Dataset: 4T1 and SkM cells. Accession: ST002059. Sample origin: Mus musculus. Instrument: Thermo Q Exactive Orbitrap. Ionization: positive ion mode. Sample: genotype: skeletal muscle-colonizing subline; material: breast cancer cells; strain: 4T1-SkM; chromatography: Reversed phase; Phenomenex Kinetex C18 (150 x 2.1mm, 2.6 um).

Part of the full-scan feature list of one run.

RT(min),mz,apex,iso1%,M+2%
2.51,736.575,5.5e3,21,-
2.51,354.192,4.9e3,-,-
2.51,380.337,4.6e3,-,-
2.51,473.344,4.5e3,-,-
2.51,93.057,4.1e3,-,-
2.51,210.004,3.0e3,-,-
2.51,496.421,3.0e3,-,-
2.51,419.315,2.7e3,-,-
2.51,451.363,2.7e3,-,-
2.51,190.902,1.9e3,-,-
2.52,429.318,6.2e3,35,-
2.52,152.016,5.5e3,-,-
2.52,274.873,5.2e3,-,-
2.52,407.336,3.4e3,-,-
2.52,478.835,2.4e3,-,-
2.52,199.991,2.1e3,-,-
2.52,185.092,2.0e3,-,-
2.52,231.928,2.0e3,-,-
2.52,216.923,2.0e3,-,-
2.53,600.468,3.4e3,-,-
2.53,254.190,2.7e3,-,-
2.53,259.151,2.1e3,-,-
2.54,126.066,2.5e3,-,-
2.54,561.397,2.4e3,-,-
2.54,126.094,2.1e3,-,-
2.54,584.473,2.0e3,-,-
2.54,809.585,2.0e3,-,-
2.54,335.219,1.8e3,-,-
2.55,526.292,3.3e4,28,-
2.55,242.925,1.4e4,-,-
2.55,342.337,4.8e3,-,-
2.55,178.159,4.3e3,-,-
2.55,84.066,3.3e3,-,-
2.55,517.370,3.3e3,-,-
2.55,548.274,3.2e3,-,-
2.55,137.115,2.4e3,-,-
2.55,147.977,2.4e3,-,-
2.55,525.374,2.3e3,-,-
2.55,127.123,2.3e3,-,-
2.55,259.115,2.1e3,-,-
2.55,224.992,2.1e3,-,-
2.55,130.123,1.9e3,-,-
2.55,127.050,1.8e3,-,-
2.55,280.263,4.9e3,-,-
2.55,174.128,4.0e3,-,-
2.55,111.522,3.0e3,-,-
2.55,410.848,2.8e3,-,-
2.55,213.160,2.6e3,-,-
2.55,294.939,1.9e3,-,-
2.56,363.310,6.5e3,-,-
2.56,385.292,4.1e3,-,-
2.56,267.268,2.9e3,-,-
2.56,207.124,2.1e3,-,-
2.57,125.084,8.5e3,-,-
2.57,336.326,7.8e3,-,-
2.57,341.266,7.5e3,-,-
2.57,554.287,6.5e3,-,-
2.57,336.311,5.2e3,-,-
2.57,226.159,4.2e3,-,-
2.57,242.248,2.9e3,-,-
2.57,286.274,2.3e3,-,-
2.57,233.111,2.3e3,-,-
2.57,452.394,2.0e3,-,-
2.57,289.273,2.0e3,-,-
2.57,528.298,1.8e3,-,-
2.57,747.609,1.8e3,-,-
2.58,319.284,7.1e3,-,-
2.58,133.033,3.1e3,-,-
2.58,171.185,2.2e3,-,-
2.58,202.086,1.9e3,-,-
2.59,275.258,1.1e4,-,-
2.59,332.964,6.3e3,-,-
2.59,126.074,4.4e3,-,-
2.59,153.045,2.1e3,-,-
2.59,186.091,1.8e3,-,-
2.60,111.020,4.5e4,-,-
2.60,136.022,2.8e4,-,-
2.60,84.057,2.7e4,6,19
2.60,370.355,2.1e4,-,-
2.60,184.112,7.8e3,-,-
2.60,252.174,7.1e3,-,-
2.60,146.118,6.2e3,-,-
2.60,151.131,5.9e3,-,-
2.60,109.076,5.4e3,-,-
2.60,148.112,4.6e3,-,-
2.60,658.510,3.8e3,-,-
2.60,214.180,3.6e3,-,-
2.60,335.198,3.3e3,-,-
2.60,756.550,3.3e3,-,-
2.60,391.284,2.8e3,-,-
2.60,770.605,2.5e3,-,-
2.60,139.123,2.3e3,-,-
2.60,160.097,2.3e3,-,-
2.60,130.522,2.3e3,-,-
2.60,787.666,2.2e3,-,-
2.60,256.263,2.1e3,-,-
2.60,666.603,1.9e3,-,-
2.61,228.232,1.0e4,-,-
2.61,352.321,9.1e3,-,-
2.61,368.425,7.5e3,-,-
2.61,614.483,6.5e3,-,-
2.61,91.006,6.3e3,-,-
2.61,358.368,4.0e3,-,-
2.61,619.438,3.2e3,-,-
2.61,794.605,2.4e3,-,-
2.61,215.125,2.2e3,-,-
2.61,145.170,2.0e3,-,-
2.61,291.193,1.9e3,-,-
2.61,250.147,2.2e3,-,-
2.62,200.164,2.8e3,-,-
2.63,509.404,2.6e3,-,-
2.64,369.351,6.8e4,-,-
2.64,438.379,1.1e4,19,-
2.64,443.334,1.1e4,-,-
2.64,482.405,9.3e3,43,-
2.64,300.290,8.0e3,-,-
2.64,570.457,6.9e3,-,-
2.64,465.378,6.0e3,-,-
2.64,421.352,4.3e3,-,-
2.64,342.861,2.9e3,-,-
2.64,218.108,2.5e3,-,-
2.64,215.089,2.3e3,-,-
2.64,83.085,2.2e3,-,-
2.64,284.331,1.9e3,-,-
2.64,553.430,1.9e3,-,-
2.64,250.868,1.8e3,-,-
2.65,526.431,1.1e4,20,-
2.65,377.326,1.0e4,-,-
2.65,394.353,9.1e3,23,-
2.65,125.084,6.3e3,-,-
2.65,531.387,5.9e3,-,-
2.65,487.360,5.9e3,30,-
2.65,195.123,5.4e3,-,-
2.65,575.412,3.5e3,-,-
2.65,152.022,3.3e3,-,-
2.65,255.232,2.6e3,-,-
2.65,85.076,2.6e3,-,-
2.65,547.360,2.2e3,-,-
2.65,122.060,1.9e3,-,-
2.66,321.146,3.0e3,-,-
2.67,510.436,1.9e3,-,-
2.67,88.112,2.7e4,-,-
2.67,444.337,2.6e3,-,-
2.67,256.152,2.4e3,-,-
2.68,502.292,3.6e4,31,7
2.68,530.287,9.6e3,31,-
2.68,125.084,7.4e3,-,-
2.68,399.308,5.4e3,-,-
2.68,452.277,4.0e3,-,-
2.68,355.282,3.6e3,-,-
2.68,240.232,2.2e3,-,-
2.68,307.188,2.2e3,-,-
2.68,745.592,1.8e3,-,-
2.69,304.300,2.3e4,-,-
2.69,258.899,1.1e4,-,-
2.69,155.154,5.4e3,-,-
2.69,151.097,4.4e3,-,-
2.69,310.913,3.9e3,-,-
2.69,350.326,3.7e3,-,-
2.69,496.339,3.5e3,-,-
2.69,333.300,3.2e3,-,-
2.69,357.300,3.1e3,-,-
2.69,259.152,2.9e3,-,-
2.69,524.274,2.8e3,-,-
2.69,492.302,2.8e3,-,-
2.69,332.331,2.7e3,-,-
2.69,307.167,2.5e3,-,-
2.69,556.443,2.4e3,-,-
2.69,352.321,2.2e3,-,-
2.69,838.627,2.2e3,-,-
2.69,165.983,2.0e3,-,-
2.69,145.979,2.0e3,-,-
2.69,119.090,1.8e3,-,-
2.70,156.042,7.4e3,-,-
2.70,224.988,7.4e3,-,-
2.70,121.974,4.7e3,-,-
2.70,232.897,3.6e3,-,-
2.70,158.986,2.6e3,-,-
2.70,125.107,2.5e3,-,-
2.70,97.040,1.8e3,-,-
2.70,120.056,1.8e3,-,-
2.71,227.175,5.6e3,-,-
2.71,143.082,3.6e3,-,-
2.71,254.248,1.9e3,-,-
2.71,717.687,1.9e3,-,-
2.71,340.348,1.9e3,-,-
2.72,91.006,7.0e3,-,-
2.72,305.303,5.6e3,-,-
2.73,154.990,2.5e3,-,-
2.73,409.201,2.5e3,-,-
2.73,213.983,1.9e3,-,-
2.74,221.994,5.1e3,-,-
2.74,112.087,4.7e3,-,-
2.74,462.861,2.4e3,-,-
2.74,301.141,2.0e3,-,-
2.75,114.066,2.5e4,-,-
2.75,136.048,2.8e3,-,-
2.75,258.279,2.7e3,-,-
2.75,176.953,2.6e3,-,-
2.75,126.093,2.0e3,-,-
2.75,239.118,1.8e3,-,-
2.76,122.924,2.7e4,-,-
2.76,94.065,1.7e4,-,-
2.76,108.081,1.5e4,-,-
2.76,110.020,1.4e4,-,-
2.76,96.922,1.0e4,-,-
2.76,112.896,9.8e3,-,-
2.76,90.507,4.7e3,-,-
2.76,133.033,4.0e3,-,-
2.76,556.303,3.6e3,-,-
2.76,151.123,3.3e3,-,-
2.76,203.934,2.8e3,-,-
2.76,195.088,2.6e3,-,-
2.76,718.574,2.5e3,-,-
2.76,162.907,2.4e3,-,-
2.76,483.415,1.9e3,-,-
2.76,774.598,1.8e3,-,-
2.76,165.139,1.8e3,-,-
2.77,326.887,4.7e3,-,-
2.77,114.893,3.8e3,-,-
2.77,140.068,3.6e3,-,-
2.77,168.077,2.2e3,-,-
2.77,190.902,2.0e3,-,-
2.78,171.094,2.5e3,-,-
2.79,164.143,9.6e3,-,-
2.79,91.006,9.5e3,-,-
2.79,528.308,9.2e3,33,-
2.79,172.152,6.6e3,-,-
2.79,789.617,3.8e3,-,-
2.79,182.962,3.7e3,-,-
2.79,121.040,3.3e3,-,-
2.79,584.473,2.9e3,-,-
2.79,277.105,2.8e3,-,-
2.79,453.343,2.7e3,-,-
2.79,128.082,2.6e3,-,-
2.79,119.090,2.6e3,-,-
2.79,234.992,2.4e3,-,-
2.79,763.595,2.3e3,-,-
2.79,194.096,2.3e3,-,-
2.79,333.203,2.1e3,-,-
2.79,150.113,2.0e3,-,-
2.79,293.209,2.0e3,-,-
2.79,90.977,5.7e4,-,-
2.79,106.951,2.2e4,-,-
2.79,256.263,2.1e4,18,-
2.79,132.003,1.5e4,-,-
2.79,158.964,1.1e4,-,-
2.79,113.017,7.0e3,-,-
2.79,731.606,6.2e3,-,-
2.79,318.300,6.2e3,-,-
2.79,376.218,5.0e3,-,-
2.79,540.447,4.8e3,-,-
2.79,111.522,4.7e3,-,-
2.79,134.096,3.7e3,-,-
2.79,224.992,3.2e3,-,-
2.79,139.050,3.1e3,-,-
2.79,482.323,3.0e3,-,-
2.79,758.568,3.0e3,-,-
2.79,541.449,2.8e3,-,-
2.79,109.522,2.5e3,-,-
2.79,838.628,2.3e3,-,-
2.79,100.039,2.3e3,-,-
2.79,244.227,2.2e3,-,-
2.79,260.897,2.1e3,-,-
2.79,189.052,2.1e3,-,-
2.79,323.162,2.1e3,-,-
2.79,307.188,2.0e3,-,-
2.79,770.605,1.8e3,-,-
2.80,496.420,4.0e3,-,-
2.81,501.375,2.6e3,-,-
2.81,198.017,1.8e3,-,-
2.82,282.279,2.7e4,21,-
2.82,457.350,6.1e3,-,-
2.82,394.874,5.0e3,-,-
2.82,124.923,4.9e3,-,-
2.82,98.079,4.3e3,-,-
2.82,100.011,4.0e3,-,-
2.82,81.988,4.0e3,-,-
2.82,452.394,3.8e3,-,-
2.82,225.987,3.7e3,-,-
2.82,199.991,3.6e3,-,-
2.82,123.971,2.8e3,-,-
2.82,127.050,2.4e3,-,-
2.82,99.092,2.4e3,-,-
2.82,670.467,2.3e3,-,-
2.82,266.842,2.2e3,-,-
2.82,314.341,2.1e3,-,-
2.82,259.151,2.1e3,-,-
2.82,230.248,1.9e3,-,-
2.82,250.868,1.8e3,-,-
2.84,836.615,4.7e3,-,-
2.84,698.498,4.3e3,-,-
2.84,287.140,3.3e3,-,-
2.84,103.070,2.7e3,-,-
2.84,524.451,2.6e3,-,-
2.84,369.297,1.8e3,-,-
2.85,91.006,8.7e3,-,-
2.85,226.951,8.5e3,-,-
2.85,190.912,6.8e3,-,-
2.85,281.165,5.8e3,-,-
2.85,248.870,3.5e3,-,-
2.85,378.900,3.1e3,-,-
2.85,349.177,3.0e3,-,-
2.85,231.120,2.9e3,-,-
2.85,84.911,2.2e3,-,-
2.85,133.105,2.1e3,-,-
2.85,240.232,2.0e3,-,-
2.85,130.065,2.0e3,-,-
2.85,457.276,3.6e3,-,-
2.85,473.250,2.6e3,-,-
2.85,247.166,2.3e3,-,-
2.85,787.666,2.2e3,-,-
2.87,391.341,8.6e3,-,-
2.87,408.368,3.8e3,-,-
2.88,354.336,5.2e3,-,-
2.88,413.323,3.9e3,-,-
2.88,410.848,3.2e3,-,-
2.88,112.519,2.6e3,-,-
2.88,153.045,2.5e3,-,-
2.88,336.326,2.1e3,-,-
2.88,213.983,2.0e3,-,-
2.88,759.572,1.8e3,-,-
2.89,393.206,1.4e4,-,-
2.89,172.115,3.8e3,-,-
2.89,200.972,2.7e3,-,-
2.89,163.148,2.4e3,-,-
2.90,666.603,2.3e3,-,-
2.90,152.016,2.2e3,-,-
2.90,364.357,2.1e3,-,-
2.90,501.376,1.9e3,-,-
2.90,366.373,2.7e4,20,-
2.90,174.938,1.0e4,-,-
2.90,643.587,3.5e3,-,-
2.90,756.550,3.5e3,-,-
2.90,245.136,3.5e3,-,-
2.90,492.302,3.4e3,-,-
2.90,202.086,2.5e3,-,-
2.90,199.991,2.5e3,-,-
2.90,335.219,2.4e3,-,-
2.90,355.322,2.2e3,-,-
2.90,109.522,2.0e3,-,-
2.90,763.595,2.0e3,-,-
2.90,328.167,1.9e3,-,-
2.90,126.093,1.8e3,-,-
2.91,179.093,1.2e4,-,-
2.91,140.082,2.6e3,-,-
2.92,133.033,4.3e3,-,-
2.92,837.618,3.2e3,-,-
2.92,224.992,2.7e3,-,-
2.92,438.378,2.2e3,-,-
2.92,272.222,1.8e3,-,-
2.93,142.967,2.5e3,-,-
2.93,171.185,1.9e3,-,-
2.93,65.019,1.9e3,-,-
2.93,214.150,1.9e3,-,-
2.94,228.196,5.3e4,12,-
2.94,244.191,3.1e4,12,-
2.94,226.180,2.5e4,-,-
2.94,209.154,1.2e4,-,-
2.94,198.185,6.4e3,-,-
2.94,191.143,4.2e3,-,-
2.94,131.162,3.3e3,-,-
2.94,193.159,3.2e3,-,-
2.94,211.169,3.1e3,-,-
2.94,128.143,2.4e3,-,-
2.94,112.519,2.3e3,-,-
2.94,570.457,2.1e3,-,-
2.95,475.325,1.2e4,-,-
2.96,239.118,2.2e3,-,-
2.97,372.347,2.3e3,-,-
2.97,160.097,2.3e3,-,-
2.97,113.035,2.3e3,-,-
2.97,478.835,2.2e3,-,-
2.97,228.958,2.1e3,-,-
2.97,99.092,1.8e3,-,-
2.99,84.057,1.8e4,-,-
2.99,94.053,4.3e3,-,-
2.99,147.977,2.2e3,-,-
2.99,132.065,1.9e3,-,-
3.00,179.093,9.1e3,-,-
3.01,93.057,4.8e3,-,-
3.01,277.105,2.0e3,-,-
3.01,158.118,1.8e3,-,-
3.02,74.060,2.7e4,-,-
3.02,91.006,8.0e3,-,-
3.02,84.066,3.1e3,-,-
3.02,160.965,3.1e3,-,-
3.02,355.322,1.9e3,-,-
3.02,378.321,3.4e4,-,-
3.02,359.240,3.3e4,24,-
3.02,375.214,3.3e4,-,-
3.02,137.046,1.5e4,-,-
3.02,384.347,4.7e3,-,-
3.02,207.124,2.6e3,-,-
3.02,98.919,2.1e3,-,-
3.02,151.087,2.1e3,-,-
3.02,194.096,2.0e3,-,-
3.02,149.107,1.8e3,-,-
3.03,84.057,1.7e4,-,-
3.03,103.095,1.0e4,-,-
